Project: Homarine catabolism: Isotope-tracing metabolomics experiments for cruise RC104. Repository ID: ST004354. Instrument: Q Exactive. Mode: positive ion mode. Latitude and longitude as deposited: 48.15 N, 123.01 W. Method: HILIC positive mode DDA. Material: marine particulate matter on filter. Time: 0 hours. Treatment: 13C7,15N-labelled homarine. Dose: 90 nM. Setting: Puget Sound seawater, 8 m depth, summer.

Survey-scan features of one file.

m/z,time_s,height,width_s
341.8304,537,1.5e4,35
603.7455,537,1.1e4,14
179.0847,537,9.0e3,14
309.8718,537,8.8e3,43
200.1280,537,8.2e3,41
425.7876,537,7.8e3,29
220.1694,537,7.4e3,33
151.0964,537,7.4e3,29
121.3770,537,6.5e3,8
122.0313,538,3.2e4,15
173.0920,538,1.6e4,23
443.7384,538,1.4e4,30
312.8875,538,1.3e4,15
467.7258,538,1.1e4,39
211.1076,538,9.1e3,44
297.8859,538,9.0e3,18
187.1262,538,8.1e3,33
465.7277,538,6.9e3,11
140.0375,539,2.2e4,35
172.0368,539,8.8e3,15
137.1073,539,8.4e3,13
288.9337,539,7.3e3,11
299.8838,541,1.3e4,53
215.0890,541,1.2e4,18
229.1989,541,8.1e3,69
238.0932,542,1.2e4,20
469.7236,542,8.3e3,37
171.0763,543,1.5e4,19
242.2225,543,1.4e4,58
198.0794,543,1.2e4,30
140.0106,543,9.4e3,12
345.8883,543,8.5e3,30
263.0060,543,7.3e3,14
84.0577,545,1.9e4,8
209.0518,545,1.2e4,35
359.2173,545,1.1e4,29
112.0997,545,7.9e3,16
86.0970,545,6.6e3,11
289.1755,546,9.0e3,24
222.1086,546,8.8e3,10
167.0536,546,8.4e3,12
88.0220,546,7.6e3,9
89.0602,546,7.3e3,33
169.0607,547,1.0e4,15
304.8393,547,7.1e3,17
199.0375,549,3.6e4,53
226.9461,549,1.6e4,39
102.0222,549,1.2e4,101
193.1335,549,9.3e3,38
84.0813,549,9.1e3,25
101.9846,549,8.2e3,26
226.1800,549,8.0e3,38
145.9853,549,7.3e3,26
260.8904,550,7.8e3,26
222.1157,550,6.5e3,10
358.2697,552,4.4e4,24
288.8616,552,2.9e4,48
159.0764,552,2.5e4,47
116.0021,552,1.7e4,61
347.8861,552,1.7e4,39
93.0218,552,8.0e3,58
154.1338,553,1.0e4,29
350.8493,553,9.3e3,48
226.1184,553,7.9e3,22
62.9825,553,6.9e3,13
349.8840,554,1.1e4,47
346.7857,554,1.1e4,47
160.1331,554,1.0e4,21
172.1331,554,8.2e3,25
194.1022,554,8.0e3,29
95.0491,556,1.8e4,10
290.8595,556,1.6e4,53
123.0490,556,1.6e4,43
288.9338,556,1.2e4,20
185.9197,556,1.0e4,40
180.0728,556,1.0e4,30
185.0770,556,9.7e3,40
179.0637,556,7.4e3,42
198.1236,557,4.1e4,18
161.0960,557,2.5e4,58
204.9644,557,2.2e4,53
352.8472,557,1.1e4,26
83.0657,557,9.9e3,42
188.9513,557,8.6e3,43
116.1071,557,8.2e3,43
147.9731,557,7.7e3,22
158.0964,557,6.6e3,13
130.1339,557,6.6e3,13
182.0236,559,4.5e4,139
239.0212,559,3.2e4,32
228.9808,559,2.6e4,51
168.0598,559,1.6e4,17
195.1211,559,1.0e4,35
184.0567,559,7.9e3,18
181.1626,559,7.1e3,46
171.0490,560,4.1e4,57
318.1118,560,3.4e4,119
229.9778,560,3.1e4,51
165.0638,560,2.7e4,24
242.9463,560,1.9e4,37
224.0949,560,1.6e4,22
110.0841,560,1.5e4,15
241.0186,560,1.3e4,23
196.0637,560,1.3e4,14
221.0232,560,1.2e4,28
226.1072,560,1.1e4,102
179.0538,560,1.1e4,36
261.0388,560,9.6e3,46
83.0561,560,9.2e3,19
192.1746,560,8.5e3,28
300.9366,560,7.2e3,37
220.1694,560,6.8e3,17
98.9950,560,6.7e3,10
156.0784,561,3.5e4,10
109.0763,561,3.0e4,12
226.9829,561,2.9e4,50
187.1440,561,1.7e4,101
283.9727,561,1.6e4,37
330.9257,561,1.2e4,37
183.1604,561,1.1e4,51
123.0072,561,8.1e3,30
324.2166,561,7.2e3,20
167.9217,561,6.6e3,14
164.0916,563,1.9e4,54
285.9705,563,1.9e4,42
186.0423,563,1.6e4,34
184.0443,563,1.3e4,48
144.0655,563,1.3e4,36
142.0479,563,9.1e3,51
260.9216,563,8.2e3,36
298.1493,563,7.2e3,17
148.0392,563,7.0e3,28
197.0395,564,3.7e4,50
244.9441,564,2.2e4,40
292.2303,564,2.1e4,17
143.0107,564,1.5e4,53
118.0351,564,1.1e4,86
95.0859,564,1.0e4,103
375.8793,564,9.6e3,21
396.9696,564,8.5e3,27
183.9218,564,8.2e3,29
179.1622,564,7.8e3,29
137.0708,564,7.4e3,13
241.9597,566,3.1e4,54
244.1178,566,1.5e4,55
314.0007,566,1.4e4,31
182.0774,566,1.3e4,47
302.9345,566,9.4e3,39
237.9871,566,8.4e3,28
158.0147,566,8.0e3,13
132.0655,566,6.7e3,23
166.0709,567,3.1e4,73
156.9905,567,3.0e4,160
84.0118,567,2.0e4,53
60.0581,567,1.6e4,75
583.4536,567,1.5e4,25
332.9235,567,1.3e4,27
138.0274,567,1.2e4,54
117.0663,567,1.2e4,43
126.0775,567,1.1e4,100
120.0656,567,1.0e4,35
201.0388,567,9.2e3,38
124.0039,567,9.2e3,39
227.0180,567,8.6e3,32
226.0212,567,7.9e3,27
132.0556,567,7.1e3,11
192.1229,568,4.0e4,29
165.0639,568,3.0e4,26
167.0494,568,2.1e4,100
314.9975,568,1.4e4,25
220.0929,568,1.4e4,17
140.0042,568,1.1e4,32
120.9724,568,9.6e3,33
437.9963,568,8.8e3,24
258.9238,568,8.2e3,34
131.0815,568,7.9e3,25
188.0916,568,7.2e3,39
138.0661,568,7.0e3,34
196.0967,570,2.8e4,17
176.1280,570,2.3e4,25
143.0301,570,1.4e4,64
392.2871,570,1.2e4,115
384.3581,570,9.6e3,20
219.1338,570,7.2e3,13
101.0794,570,7.1e3,27
76.0763,570,7.0e3,9
186.1964,570,6.7e3,27
116.0790,571,1.9e4,15
83.0151,571,1.7e4,79
101.0255,571,1.3e4,83
143.0550,571,1.1e4,93
236.0738,571,9.5e3,17
127.0503,573,1.6e4,68
240.0228,573,1.4e4,50
142.1226,573,1.2e4,11
258.9925,573,1.1e4,13
68.0502,573,1.1e4,89
243.2065,573,1.1e4,24
122.0845,573,9.8e3,10
167.0431,573,7.3e3,7
303.9360,574,1.1e4,21
214.9743,574,9.9e3,17
104.1073,574,8.8e3,97
112.0759,574,7.3e3,36
353.8068,574,7.2e3,8
198.1124,574,6.5e3,11
263.1599,576,1.9e4,18
153.0901,576,1.3e4,11
140.9971,576,1.3e4,104
260.9904,576,1.2e4,17
198.9303,576,1.2e4,31
138.9734,576,1.1e4,21
213.0943,576,9.9e3,10
355.3679,576,9.3e3,19
173.1284,576,7.9e3,42
292.7320,576,7.2e3,11
115.0949,576,7.1e3,22
154.0861,576,6.9e3,24
284.0985,577,1.5e4,17
295.8829,577,9.3e3,14
245.1494,577,8.4e3,27
83.0382,577,6.9e3,24
144.0517,577,6.8e3,25
340.8319,577,6.7e3,21
204.0866,577,6.6e3,24
156.1018,578,3.0e4,20
242.9143,578,9.2e3,28
182.1175,578,8.8e3,69
199.9977,578,8.7e3,22
140.0106,578,7.9e3,14
379.8261,578,6.9e3,15
252.1439,580,1.4e4,32
172.0368,580,1.1e4,44
215.0430,580,1.0e4,15
307.8595,580,7.8e3,8
146.0923,581,2.8e4,17
186.1123,581,1.9e4,25
241.9540,581,1.1e4,30
227.9332,581,8.8e3,14
309.8571,581,7.9e3,11
153.0505,581,7.0e3,27
237.9589,582,2.5e4,32
95.0495,582,2.3e4,27
244.9122,582,1.1e4,25
242.9866,582,7.4e3,14
205.0403,582,6.7e3,21
200.9942,584,1.6e4,24
184.1331,584,1.3e4,22
304.2478,584,8.4e3,38
179.1106,584,8.3e3,13
377.8286,584,7.5e3,24
239.9567,585,3.3e4,32
198.9969,585,2.8e4,31
203.1389,585,8.9e3,23
188.0916,585,8.0e3,14
255.9342,585,6.6e3,18
180.9988,585,6.6e3,14
152.0738,587,2.0e4,14
265.9071,587,1.0e4,8
210.9067,587,8.3e3,10
758.0141,587,6.7e3,14
338.8345,587,6.6e3,24
303.1547,588,2.9e4,19
333.8790,588,1.4e4,29
242.0205,588,8.8e3,28
214.9428,588,8.8e3,19
133.0988,589,3.0e4,8
150.0913,589,1.2e4,21
172.1331,589,1.1e4,23
263.9096,589,9.9e3,21
251.9331,589,9.3e3,19
381.9995,589,8.5e3,15
114.1109,589,6.8e3,22
157.0971,591,1.9e4,36
148.0967,591,1.7e4,10
114.9867,591,1.3e4,14
116.9846,591,1.2e4,32
219.1337,591,9.5e3,13
132.0733,592,1.3e4,10
132.1818,592,1.1e4,8
86.0799,592,7.3e3,15
235.6884,594,3.6e4,18
95.0495,594,2.4e4,15
206.0844,594,1.6e4,19
203.0431,594,1.5e4,27
80.9484,594,1.1e4,33
212.0739,594,9.2e3,32
131.7099,595,3.0e4,15
132.4954,595,2.7e4,10
218.1497,595,1.9e4,16
196.9325,595,1.3e4,30
313.1431,595,1.1e4,123
265.9293,595,1.1e4,16
195.1207,595,8.5e3,11
144.0784,595,8.0e3,14
123.6756,595,7.2e3,8
470.3697,596,4.5e4,19
131.1179,596,8.7e3,9
184.0370,596,8.1e3,17
155.0103,598,3.3e4,44
136.0754,598,2.7e4,31
98.9845,598,2.5e4,50
151.0422,598,2.3e4,12
170.0480,598,2.3e4,45
294.8847,598,1.3e4,25
335.8763,598,1.3e4,25
144.0042,598,1.3e4,26
272.1337,598,1.2e4,14
236.0737,598,1.1e4,12
182.9703,598,1.0e4,13
206.1022,598,9.1e3,57
199.1692,598,8.8e3,21
157.9384,598,8.7e3,10
135.0845,599,2.4e4,33
60.0581,599,2.2e4,15
125.0197,599,1.5e4,104
171.9944,599,1.4e4,23
142.0097,599,1.2e4,33
574.0346,599,1.1e4,24
180.0728,599,1.1e4,39
291.9329,599,1.0e4,26
90.5263,599,9.3e3,26
261.1440,599,8.2e3,33
219.0473,599,8.1e3,13
193.1335,599,7.6e3,14
89.0350,600,1.9e4,17
165.0545,600,1.8e4,18
177.0545,600,1.8e4,110
132.1303,600,1.5e4,9
290.9298,600,9.6e3,16
245.0953,600,9.4e3,54
303.9029,600,8.5e3,20
115.9576,602,3.3e4,23
159.0303,602,1.0e4,14
179.0637,602,7.5e3,11
190.1436,603,3.6e4,18
95.0494,603,3.3e4,14
91.0547,603,1.8e4,55
288.9329,603,7.3e3,16
73.5324,604,4.9e4,71
99.9803,604,1.7e4,18
217.0886,604,1.5e4,111
223.9542,604,1.1e4,12
761.0102,606,3.7e4,35
184.9674,606,1.4e4,13
293.9301,606,1.4e4,24
84.0579,607,2.2e4,76
420.5498,607,1.5e4,9
275.9554,607,1.3e4,9
716.0247,608,3.5e4,64
259.9865,608,1.5e4,5
167.9576,608,1.3e4,10
343.0051,608,1.2e4,13
206.9871,608,9.1e3,9
95.5459,609,2.9e4,14
215.0889,609,1.7e4,49
91.0421,609,1.4e4,29
171.1854,609,1.2e4,62
184.1807,609,1.1e4,41
213.0945,609,1.1e4,25
135.0720,611,3.3e4,18
135.1935,611,3.2e4,15
174.1124,612,4.2e4,42
139.1229,612,3.5e4,227
763.0070,612,2.9e4,16
61.0114,612,2.5e4,20
216.0959,612,1.9e4,64
135.0696,612,1.9e4,18
365.5492,612,1.6e4,10
99.0556,612,1.2e4,28
120.0241,613,4.5e4,15
73.0290,613,4.3e4,12
88.0220,613,2.6e4,11
62.0192,613,1.8e4,26
199.1803,613,1.6e4,87
66.0345,613,1.5e4,87
123.6992,613,1.4e4,29
123.6531,613,1.1e4,20
223.0632,614,3.7e4,21
114.0551,614,3.6e4,16
139.0473,614,3.2e4,19
505.0476,614,1.5e4,36
130.0629,615,3.8e4,8
135.0240,617,3.0e4,15
161.1072,617,2.9e4,23
753.0215,617,2.4e4,46
714.0274,617,2.1e4,49
656.0688,617,1.6e4,49
156.9774,618,5.0e4,87
718.0212,618,4.1e4,73
552.5583,618,3.5e4,12
551.5597,618,2.8e4,40
183.0844,618,1.9e4,25
123.6762,618,1.2e4,23
96.0448,618,1.1e4,14
872.5745,619,2.0e4,17
127.0502,619,1.9e4,14
128.9832,619,1.6e4,63
422.5470,619,1.6e4,20
720.0187,621,3.6e4,46
